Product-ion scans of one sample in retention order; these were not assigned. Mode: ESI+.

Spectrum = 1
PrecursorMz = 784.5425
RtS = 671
1) 784.5454 <100>
2) 438.2876 <12>
3) 721.1549 <12>
4) 468.3203 <11>
5) 707.1520 <8>
6) 549.3763 <8>
7) 720.4954 <8>
8) 175.1410 <8>
9) 527.8477 <8>
10) 578.2177 <8>

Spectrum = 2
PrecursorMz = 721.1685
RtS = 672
1) 721.1699 <100>
2) 99.0821 <4>
3) 389.2580 <3>
4) 496.3335 <3>
5) 554.8909 <3>
6) 179.1193 <3>
7) 467.3229 <2>
8) 431.7937 <2>
9) 373.7388 <2>
10) 438.7890 <2>

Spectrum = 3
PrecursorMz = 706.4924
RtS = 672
1) 706.4929 <100>
2) 380.2442 <7>
3) 430.2821 <7>
4) 186.1260 <6>
5) 438.7964 <5>
6) 621.4307 <5>
7) 505.3325 <5>
8) 679.4690 <5>
9) 117.0903 <5>
10) 525.3611 <5>

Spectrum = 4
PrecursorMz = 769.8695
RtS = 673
1) 769.8686 <100>
2) 721.1688 <25>
3) 721.5110 <19>
4) 722.1713 <17>
5) 255.1686 <11>
6) 707.4656 <10>
7) 562.3854 <9>
8) 447.2965 <9>
9) 467.3154 <9>
10) 720.8286 <9>

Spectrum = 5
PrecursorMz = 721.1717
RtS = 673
1) 721.1687 <100>
2) 467.3175 <5>
3) 402.2665 <4>
4) 518.3453 <4>
5) 489.8397 <4>
6) 438.2910 <3>
7) 373.2452 <3>
8) 491.3236 <3>
9) 175.1384 <3>
10) 460.3098 <3>

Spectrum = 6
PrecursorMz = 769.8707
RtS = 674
1) 769.8702 <100>
2) 720.8333 <14>
3) 117.0940 <9>
4) 496.3339 <8>
5) 721.1807 <8>
6) 496.8419 <7>
7) 317.1925 <6>
8) 226.9555 <6>
9) 547.3639 <6>
10) 405.2576 <6>

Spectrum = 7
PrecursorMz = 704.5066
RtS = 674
1) 467.3172 <100>
2) 496.3394 <99>
3) 409.2721 <94>
4) 438.2966 <86>
5) 448.3009 <86>
6) 447.2986 <84>
7) 351.2289 <76>
8) 117.0940 <73>
9) 563.3824 <72>
10) 505.3375 <71>

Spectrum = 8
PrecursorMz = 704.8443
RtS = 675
1) 438.2941 <100>
2) 409.2734 <70>
3) 380.2516 <63>
4) 554.8840 <50>
5) 467.3185 <49>
6) 448.3092 <48>
7) 313.2024 <47>
8) 563.3840 <46>
9) 505.3450 <44>
10) 438.7934 <43>

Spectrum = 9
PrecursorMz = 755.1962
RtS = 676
1) 755.1949 <100>
2) 706.5018 <40>
3) 707.1721 <31>
4) 706.8371 <29>
5) 467.3109 <23>
6) 569.9030 <19>
7) 353.0074 <15>
8) 366.2546 <15>
9) 711.2339 <14>
10) 302.2100 <14>

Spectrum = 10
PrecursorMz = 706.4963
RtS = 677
1) 706.4968 <100>
2) 621.4271 <6>
3) 679.4782 <5>
4) 505.3442 <5>
5) 467.3180 <5>
6) 447.3023 <4>
7) 438.2982 <4>
8) 157.1064 <3>
9) 438.7987 <3>
10) 467.8183 <3>

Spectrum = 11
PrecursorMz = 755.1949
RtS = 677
1) 755.1965 <100>
2) 706.4958 <14>
3) 453.8149 <8>
4) 453.2954 <8>
5) 706.1732 <7>
6) 706.8341 <7>
7) 172.1221 <7>
8) 707.1652 <7>
9) 737.5121 <6>
10) 419.2796 <6>

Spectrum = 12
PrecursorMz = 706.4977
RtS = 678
1) 706.4965 <100>
2) 409.2740 <4>
3) 506.3511 <3>
4) 438.3015 <3>
5) 505.3455 <3>
6) 447.2972 <3>
7) 563.3870 <3>
8) 496.3396 <3>
9) 467.3148 <2>
10) 380.2495 <2>

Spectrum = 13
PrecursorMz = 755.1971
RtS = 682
1) 755.1951 <100>
2) 186.1270 <9>
3) 453.3001 <8>
4) 706.1700 <7>
5) 467.8236 <7>
6) 438.8151 <6>
7) 706.4966 <6>
8) 603.4243 <6>
9) 380.2478 <6>
10) 511.8530 <6>

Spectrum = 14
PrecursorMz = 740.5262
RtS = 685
1) 740.5245 <100>
2) 491.3437 <7>
3) 117.0954 <7>
4) 431.2849 <6>
5) 489.3299 <6>
6) 679.4801 <6>
7) 163.0005 <5>
8) 429.2852 <5>
9) 680.1405 <5>
10) 700.2248 <5>

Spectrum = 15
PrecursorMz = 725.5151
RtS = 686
1) 725.5156 <100>
2) 454.3039 <20>
3) 438.3041 <16>
4) 505.3458 <15>
5) 706.1816 <13>
6) 380.7655 <12>
7) 331.2246 <11>
8) 667.4875 <11>
9) 371.2645 <11>
10) 555.3843 <10>

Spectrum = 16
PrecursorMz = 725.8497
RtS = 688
1) 725.8513 <100>
2) 525.3652 <10>
3) 467.3268 <8>
4) 584.4026 <7>
5) 496.3405 <7>
6) 117.0954 <6>
7) 221.0152 <6>
8) 706.5250 <6>
9) 709.4789 <5>
10) 380.7570 <5>

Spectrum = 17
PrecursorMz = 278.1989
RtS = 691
1) 191.0918 <100>
2) 218.1145 <87>
3) 117.0737 <79>
4) 233.1403 <68>
5) 155.0913 <66>
6) 105.0731 <58>
7) 91.0580 <58>
8) 205.1078 <49>
9) 203.0909 <46>
10) 178.0828 <43>

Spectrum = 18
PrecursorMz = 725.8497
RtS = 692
1) 725.8497 <100>
2) 447.3034 <7>
3) 438.3076 <7>
4) 380.2560 <6>
5) 496.3407 <5>
6) 389.2616 <5>
7) 563.3989 <4>
8) 371.2496 <4>
9) 467.3208 <4>
10) 525.3748 <4>

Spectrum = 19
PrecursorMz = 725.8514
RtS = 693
1) 725.8525 <100>
2) 525.3628 <11>
3) 115.0815 <7>
4) 389.2635 <7>
5) 467.8197 <6>
6) 505.3523 <6>
7) 117.0950 <5>
8) 467.3109 <5>
9) 621.4368 <5>
10) 409.2818 <5>

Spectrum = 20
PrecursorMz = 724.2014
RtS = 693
1) 525.3760 <100>
2) 389.2585 <92>
3) 380.2570 <86>
4) 438.2987 <79>
5) 447.3052 <65>
6) 175.1364 <57>
7) 496.3410 <56>
8) 438.7951 <54>
9) 273.1924 <53>
10) 563.3861 <52>

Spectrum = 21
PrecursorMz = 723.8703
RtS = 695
1) 186.1313 <100>
2) 99.0857 <91>
3) 467.3204 <79>
4) 496.3510 <77>
5) 409.2795 <72>
6) 175.1378 <59>
7) 351.2389 <55>
8) 215.1528 <53>
9) 313.2099 <53>
10) 447.3079 <52>

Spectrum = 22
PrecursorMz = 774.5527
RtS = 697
1) 774.5545 <100>
2) 725.5203 <27>
3) 726.1797 <24>
4) 725.8443 <22>
5) 512.3503 <18>
6) 438.3089 <14>
7) 737.5229 <14>
8) 221.0032 <12>
9) 611.3665 <11>
10) 759.6908 <11>

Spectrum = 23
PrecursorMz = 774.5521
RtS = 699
1) 774.5518 <100>
2) 725.8536 <36>
3) 725.5155 <27>
4) 726.1759 <17>
5) 438.2971 <14>
6) 737.5192 <12>
7) 298.9767 <11>
8) 726.5374 <11>
9) 255.1735 <11>
10) 331.2148 <10>

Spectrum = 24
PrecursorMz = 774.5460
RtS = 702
1) 774.5463 <100>
2) 621.4255 <14>
3) 725.5171 <14>
4) 409.2729 <13>
5) 482.8353 <13>
6) 121.9957 <12>
7) 693.4827 <12>
8) 215.1407 <12>
9) 458.4060 <12>
10) 554.4052 <12>

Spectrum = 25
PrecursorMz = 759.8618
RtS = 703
1) 759.8659 <100>
2) 518.3682 <17>
3) 409.7657 <15>
4) 350.7728 <14>
5) 725.7667 <13>
6) 157.1088 <13>
7) 170.9695 <13>
8) 279.1558 <13>
9) 409.2774 <13>
10) 715.4778 <13>

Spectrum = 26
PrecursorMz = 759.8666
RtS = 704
1) 759.8660 <100>
2) 409.2751 <17>
3) 379.2338 <13>
4) 460.3109 <11>
5) 679.4631 <11>
6) 389.2462 <10>
7) 467.8037 <9>
8) 525.8541 <9>
9) 437.7910 <9>
10) 408.2783 <9>

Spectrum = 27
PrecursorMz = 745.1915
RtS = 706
1) 745.1873 <100>
2) 554.3953 <12>
3) 737.4356 <12>
4) 438.2947 <11>
5) 703.4849 <11>
6) 735.1754 <10>
7) 409.2805 <10>
8) 438.3322 <9>
9) 496.3610 <9>
10) 467.8229 <9>

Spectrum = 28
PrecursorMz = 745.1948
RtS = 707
1) 745.1915 <100>
2) 467.3218 <22>
3) 371.2484 <18>
4) 438.7905 <12>
5) 438.2992 <11>
6) 158.9667 <10>
7) 583.3384 <8>
8) 429.3041 <8>
9) 584.4288 <8>
10) 315.2041 <7>

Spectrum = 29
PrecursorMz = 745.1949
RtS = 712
1) 745.1955 <100>
2) 468.3201 <8>
3) 524.3582 <8>
4) 467.8099 <7>
5) 389.2570 <7>
6) 487.3257 <7>
7) 467.3190 <6>
8) 409.2864 <6>
9) 505.3395 <5>
10) 429.2927 <5>

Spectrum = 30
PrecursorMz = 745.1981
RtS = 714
1) 745.1964 <100>
2) 467.3153 <8>
3) 496.3433 <7>
4) 612.9376 <6>
5) 157.1275 <5>
6) 409.7771 <5>
7) 728.5336 <5>
8) 380.2516 <5>
9) 117.0933 <5>
10) 525.3555 <4>

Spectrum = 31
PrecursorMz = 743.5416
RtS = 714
1) 563.3991 <100>
2) 409.2801 <89>
3) 496.8503 <89>
4) 438.2971 <87>
5) 371.2430 <81>
6) 409.7787 <72>
7) 554.3810 <68>
8) 680.4769 <68>
9) 233.1796 <67>
10) 467.3192 <65>

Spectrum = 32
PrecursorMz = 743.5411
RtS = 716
1) 467.3203 <100>
2) 447.3058 <71>
3) 496.3369 <60>
4) 117.0942 <59>
5) 525.3641 <53>
6) 554.3875 <52>
7) 438.3005 <49>
8) 679.4927 <49>
9) 467.8271 <48>
10) 337.1239 <47>

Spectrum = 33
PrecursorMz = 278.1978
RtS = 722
1) 191.0904 <100>
2) 117.0741 <49>
3) 105.0736 <47>
4) 179.0925 <44>
5) 233.1385 <42>
6) 155.0898 <39>
7) 205.1067 <38>
8) 178.0816 <38>
9) 218.1144 <33>
10) 203.0936 <32>

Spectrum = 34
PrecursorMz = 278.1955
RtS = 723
1) 191.0896 <100>
2) 218.1130 <67>
3) 117.0723 <66>
4) 105.0723 <65>
5) 205.1052 <46>
6) 233.1367 <46>
7) 179.0884 <40>
8) 91.0569 <37>
9) 178.0803 <36>
10) 278.1935 <34>

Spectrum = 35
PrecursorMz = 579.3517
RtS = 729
1) 579.3481 <100>
2) 445.1178 <17>
3) 169.0536 <15>
4) 278.1886 <13>
5) 271.1090 <13>
6) 226.9532 <12>
7) 231.1382 <12>
8) 577.3558 <11>
9) 90.9778 <11>
10) 319.1335 <10>

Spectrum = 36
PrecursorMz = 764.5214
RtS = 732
1) 764.5249 <100>
2) 554.3806 <13>
3) 175.1350 <12>
4) 525.8427 <12>
5) 354.9828 <11>
6) 467.3057 <9>
7) 583.3712 <8>
8) 186.1239 <8>
9) 495.3604 <8>
10) 327.2351 <8>

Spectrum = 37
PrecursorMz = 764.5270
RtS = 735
1) 764.5236 <100>
2) 721.4817 <22>
3) 409.2657 <20>
4) 471.2900 <20>
5) 729.8895 <20>
6) 371.2407 <19>
7) 496.3204 <18>
8) 516.3922 <17>
9) 737.4962 <17>
10) 740.2648 <17>

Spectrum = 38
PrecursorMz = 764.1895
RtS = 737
1) 764.1876 <100>
2) 438.7870 <22>
3) 233.1770 <15>
4) 255.1519 <12>
5) 97.0646 <11>
6) 457.1479 <11>
7) 721.9901 <11>
8) 217.1313 <10>
9) 685.7125 <10>
10) 496.3440 <10>

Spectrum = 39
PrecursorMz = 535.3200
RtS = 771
1) 535.3239 <100>
2) 301.2052 <28>
3) 162.9958 <15>
4) 197.0202 <14>
5) 277.1416 <14>
6) 373.2307 <14>
7) 132.9883 <14>
8) 188.9101 <13>
9) 330.9810 <13>
10) 459.7985 <13>

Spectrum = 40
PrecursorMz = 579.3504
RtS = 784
1) 579.3478 <100>
2) 183.1030 <15>
3) 327.2246 <15>
4) 287.1484 <12>
5) 275.0971 <12>
6) 325.2137 <12>
7) 413.1501 <12>
8) 376.2599 <11>
9) 459.1343 <10>
10) 343.2104 <10>

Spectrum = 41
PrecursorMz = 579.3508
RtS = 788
1) 579.3480 <100>
2) 327.2274 <15>
3) 493.2747 <14>
4) 131.0653 <14>
5) 328.2251 <13>
6) 228.0899 <13>
7) 411.1687 <13>
8) 310.2471 <11>
9) 577.3269 <11>
10) 104.9999 <10>

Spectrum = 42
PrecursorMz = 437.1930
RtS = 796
1) 437.1920 <100>
2) 323.1729 <20>
3) 158.9653 <18>
4) 162.9992 <18>
5) 239.0536 <17>
6) 435.3141 <16>
7) 181.0909 <15>
8) 283.2043 <14>
9) 352.2051 <14>
10) 393.2915 <14>

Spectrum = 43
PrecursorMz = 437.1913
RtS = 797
1) 437.1953 <100>
2) 327.2278 <14>
3) 435.3193 <14>
4) 377.1779 <14>
5) 221.0679 <13>
6) 159.0831 <12>
7) 323.0839 <12>
8) 412.2411 <12>
9) 108.0507 <12>
10) 231.0655 <12>

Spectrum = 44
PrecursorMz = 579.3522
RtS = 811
1) 579.3503 <100>
2) 156.9916 <12>
3) 178.0623 <10>
4) 374.2423 <10>
5) 447.1211 <10>
6) 255.0724 <9>
7) 444.1398 <9>
8) 327.2284 <9>
9) 411.0317 <9>
10) 343.1466 <9>

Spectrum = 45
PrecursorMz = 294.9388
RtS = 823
1) 115.9639 <100>
2) 117.9598 <53>
3) 119.9576 <22>
4) 211.9453 <16>
5) 133.9722 <14>
6) 95.0535 <12>
7) 229.9577 <11>
8) 81.0729 <10>
9) 293.1690 <10>
10) 209.0776 <10>

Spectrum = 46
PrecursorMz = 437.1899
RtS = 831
1) 437.1928 <100>
2) 435.2217 <24>
3) 90.9757 <22>
4) 326.2102 <19>
5) 389.2250 <17>
6) 211.1322 <17>
7) 203.0310 <16>
8) 395.2646 <16>
9) 435.3180 <16>
10) 261.1010 <15>

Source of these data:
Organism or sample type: Mus musculus
Instrument: maXis
Study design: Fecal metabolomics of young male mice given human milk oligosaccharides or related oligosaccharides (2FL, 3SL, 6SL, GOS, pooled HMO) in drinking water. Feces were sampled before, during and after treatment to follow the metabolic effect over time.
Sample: time: day of treatment: d3; method: C18 reverse phase, positive ESI LC-MS/MS; treatment: 2FL in drinking water; treatment stage: Treatment; material: feces
